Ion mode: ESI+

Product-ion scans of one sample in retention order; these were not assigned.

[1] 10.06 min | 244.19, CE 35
dominant	226.15

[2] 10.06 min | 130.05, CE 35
dominant	83.97

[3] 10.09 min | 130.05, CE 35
dominant	83.93

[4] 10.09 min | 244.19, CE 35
dominant	226.18

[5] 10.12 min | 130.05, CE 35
dominant	83.99

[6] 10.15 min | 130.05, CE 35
dominant	83.98

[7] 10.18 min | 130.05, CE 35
dominant	83.98

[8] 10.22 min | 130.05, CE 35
dominant	83.98

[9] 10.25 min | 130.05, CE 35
dominant	83.94

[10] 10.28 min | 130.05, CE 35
dominant	84.00

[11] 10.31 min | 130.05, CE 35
dominant	83.97

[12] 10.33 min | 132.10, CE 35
dominant	86.06
trace	87.95

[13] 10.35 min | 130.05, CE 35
dominant	83.98

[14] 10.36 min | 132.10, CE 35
dominant	86.06
minor	87.96

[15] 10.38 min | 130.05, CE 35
dominant	83.95

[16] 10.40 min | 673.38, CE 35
dominant	526.34
minor	508.53 598.41 655.36

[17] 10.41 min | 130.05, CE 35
dominant	83.97

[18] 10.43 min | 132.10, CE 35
dominant	86.03
minor	88.01

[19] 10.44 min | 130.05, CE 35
dominant	83.97

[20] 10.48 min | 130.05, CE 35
dominant	83.96

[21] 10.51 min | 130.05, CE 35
dominant	83.97

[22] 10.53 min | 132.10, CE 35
dominant	86.05
minor	87.97

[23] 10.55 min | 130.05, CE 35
dominant	83.94

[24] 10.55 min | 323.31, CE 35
dominant	306.30

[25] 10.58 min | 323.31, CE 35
dominant	306.26

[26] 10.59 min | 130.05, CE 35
dominant	83.96

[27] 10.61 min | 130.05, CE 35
dominant	83.97

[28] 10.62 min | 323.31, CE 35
dominant	306.32

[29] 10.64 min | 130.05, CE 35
dominant	83.97

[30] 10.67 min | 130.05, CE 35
dominant	83.95

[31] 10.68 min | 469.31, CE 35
dominant	451.38
minor	424.32 452.28

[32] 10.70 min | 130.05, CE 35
dominant	83.99

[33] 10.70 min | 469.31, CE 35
dominant	451.32
minor	424.37 452.31

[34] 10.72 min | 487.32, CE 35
dominant	469.38

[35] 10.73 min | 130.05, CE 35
dominant	83.97

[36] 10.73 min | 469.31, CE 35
dominant	451.39
trace	424.37 452.34

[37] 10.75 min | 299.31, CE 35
dominant	282.31
trace	281.38

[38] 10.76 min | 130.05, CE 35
dominant	83.95

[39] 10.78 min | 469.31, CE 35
dominant	451.40
minor	424.38 452.25

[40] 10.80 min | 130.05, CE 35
dominant	83.98

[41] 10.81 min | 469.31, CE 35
dominant	451.36
minor	424.32
trace	452.30

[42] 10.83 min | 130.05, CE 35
dominant	83.95

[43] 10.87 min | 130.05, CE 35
dominant	83.95

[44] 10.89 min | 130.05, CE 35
dominant	83.99

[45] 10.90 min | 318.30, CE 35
dominant	301.29
major	283.26

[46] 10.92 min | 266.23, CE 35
dominant	249.22
major	248.59

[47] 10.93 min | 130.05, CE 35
dominant	84.00

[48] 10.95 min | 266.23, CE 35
dominant	249.06
minor	248.39

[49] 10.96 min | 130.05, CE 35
dominant	83.99

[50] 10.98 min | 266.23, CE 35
dominant	249.08
minor	248.36
trace	238.10

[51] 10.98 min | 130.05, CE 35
dominant	83.94

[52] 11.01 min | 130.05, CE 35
dominant	83.97

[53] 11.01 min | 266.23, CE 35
dominant	248.88
trace	238.02

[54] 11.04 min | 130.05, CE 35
dominant	83.97

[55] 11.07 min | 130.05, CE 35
dominant	83.99

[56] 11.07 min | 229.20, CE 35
dominant	176.09 194.17 212.11
major	211.20
minor	193.20

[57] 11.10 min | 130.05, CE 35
dominant	83.96

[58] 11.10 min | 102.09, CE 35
dominant	81.94
major	82.62 85.12 86.07 90.91
minor	58.93 60.97 74.97 91.60
trace	72.13

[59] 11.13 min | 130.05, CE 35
dominant	83.99

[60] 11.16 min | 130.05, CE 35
dominant	83.96

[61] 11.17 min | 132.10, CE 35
dominant	86.02
minor	88.02

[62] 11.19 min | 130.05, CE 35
dominant	83.97

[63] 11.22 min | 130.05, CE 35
dominant	83.97
